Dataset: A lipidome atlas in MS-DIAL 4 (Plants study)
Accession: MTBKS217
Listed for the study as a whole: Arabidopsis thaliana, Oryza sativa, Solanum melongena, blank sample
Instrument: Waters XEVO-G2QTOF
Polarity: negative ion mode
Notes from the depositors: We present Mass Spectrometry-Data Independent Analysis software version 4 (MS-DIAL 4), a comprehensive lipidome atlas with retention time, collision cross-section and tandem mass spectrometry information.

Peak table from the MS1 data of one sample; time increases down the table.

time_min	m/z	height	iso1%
13.82	174.953	3.8e2	-
13.82	229.874	3.7e2	-
13.82	217.868	3.0e2	-
13.83	303.936	4.6e2	-
13.83	132.868	3.3e2	-
13.83	324.710	2.5e2	-
13.83	146.963	2.4e2	-
13.84	320.716	3.7e2	-
13.85	320.712	3.8e2	-
13.85	123.056	3.2e2	-
13.85	150.066	2.6e2	-
13.85	120.056	2.4e2	-
13.85	174.958	4.2e2	-
13.85	123.052	3.2e2	-
13.85	189.857	3.9e2	-
13.86	162.839	3.4e2	-
13.87	182.841	2.5e2	-
13.87	136.051	2.4e2	-
13.87	215.868	4.6e2	-
13.87	299.001	3.7e2	-
13.87	148.049	2.7e2	-
13.87	129.935	2.6e2	-
13.88	100.932	7.7e2	-
13.88	205.841	3.2e2	-
13.88	134.035	3.5e2	-
13.88	161.849	2.4e2	-
13.88	135.901	3.2e2	-
13.89	261.884	3.2e2	-
13.90	255.822	4.8e2	-
13.90	320.715	2.6e2	-
13.90	256.954	7.0e2	-
13.90	158.974	5.5e2	-
13.90	145.929	3.2e2	-
13.91	221.842	7.0e2	-
13.91	322.715	4.8e2	-
13.91	162.837	6.5e2	-
13.91	134.033	2.6e2	-
13.92	100.930	5.4e2	-
13.93	160.841	5.4e2	-
13.93	305.937	2.7e2	-
